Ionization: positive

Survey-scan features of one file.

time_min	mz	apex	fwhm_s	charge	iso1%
17.74	647.609	7.9e1	5	-	-
17.75	564.535	1.3e2	3	-	-
17.75	566.555	1.2e2	9	-	-
17.75	621.601	9.0e1	11	-	-
17.75	265.961	8.0e1	35	-	-
17.75	536.507	7.7e1	6	-	-
17.75	688.650	7.3e1	4	-	-
17.76	607.579	8.7e1	7	-	-
17.76	593.565	8.0e1	12	-	-
17.76	605.569	7.9e1	16	-	-
17.76	609.602	7.7e1	7	-	-
17.76	690.677	7.4e1	6	-	-
17.77	582.581	1.1e2	12	-	-
17.77	646.616	1.1e2	5	-	-
17.77	638.638	9.5e1	15	-	-
17.77	676.654	8.4e1	11	-	-
17.77	101.068	8.3e1	5	-	-
17.77	674.651	8.0e1	5	-	-
17.77	548.512	8.0e1	4	-	-
17.77	553.534	7.8e1	6	-	-
17.77	631.579	7.4e1	17	-	-
17.77	522.498	7.0e1	6	-	-
17.78	554.551	9.6e1	10	-	-
17.78	538.523	9.3e1	14	-	-
17.78	577.539	8.3e1	14	-	-
17.78	678.678	8.2e1	10	-	-
17.78	534.498	7.5e1	12	-	-
17.78	658.615	7.5e1	7	1	61
17.78	567.556	7.1e1	8	-	-
17.78	644.605	9.1e1	4	-	-
17.78	540.542	8.1e1	8	-	-
17.78	591.551	7.2e1	4	-	-
17.79	608.600	1.6e2	35	-	-
17.80	144.979	3.5e2	9	-	-
17.80	103.955	9.5e1	8	-	-
17.81	486.813	2.3e2	2	1	38
17.81	451.784	1.4e2	2	-	-
17.81	445.792	7.8e1	3	-	-
17.82	149.951	4.1e2	2	-	-
17.82	151.949	2.7e2	2	-	-
17.82	115.963	1.3e2	3	-	-
17.82	302.892	1.2e2	2	-	-
17.82	102.507	9.0e1	2	-	-
17.82	758.551	8.6e1	3	-	-
17.82	284.908	7.3e1	4	-	-
17.83	182.963	3.4e2	2	-	-
17.83	223.986	1.5e2	4	-	-
17.83	421.792	1.4e2	3	-	-
17.83	243.885	1.2e2	4	-	-
17.83	271.886	9.7e1	4	-	-
17.84	241.880	4.1e2	6	-	-
17.84	111.981	9.8e1	8	-	-
17.87	282.907	9.3e1	4	-	-
17.88	242.882	1.3e2	4	-	-
17.88	213.887	7.9e1	6	-	-
17.88	172.957	1.6e2	3	-	-
17.88	131.929	1.3e2	3	-	-
17.90	275.881	1.5e2	4	-	-
17.91	199.976	1.5e2	4	-	-
17.92	158.957	4.9e2	17	1	15
17.92	110.016	2.1e2	16	-	-
17.92	258.881	1.9e2	6	-	-
17.92	111.977	1.2e2	10	-	-
17.93	130.964	2.5e2	20	-	-
17.94	154.986	1.7e2	11	-	-
17.96	234.944	1.7e2	10	-	-
17.98	147.966	7.8e1	10	-	-
17.99	193.919	1.5e2	15	-	-
18.01	385.821	8.3e1	10	-	-
18.02	111.973	1.0e2	7	-	-
18.02	334.867	8.6e1	12	-	-
18.05	113.959	6.0e2	29	-	-
18.08	258.884	1.1e2	28	-	-
18.10	258.879	1.0e2	5	-	-
18.10	114.965	8.1e1	29	-	-
18.10	246.859	9.4e1	10	-	-
18.11	141.954	5.6e2	51	-	-
18.13	193.916	8.7e1	7	-	-
18.14	159.967	6.9e1	13	-	-
19.29	158.960	7.7e1	22	-	-
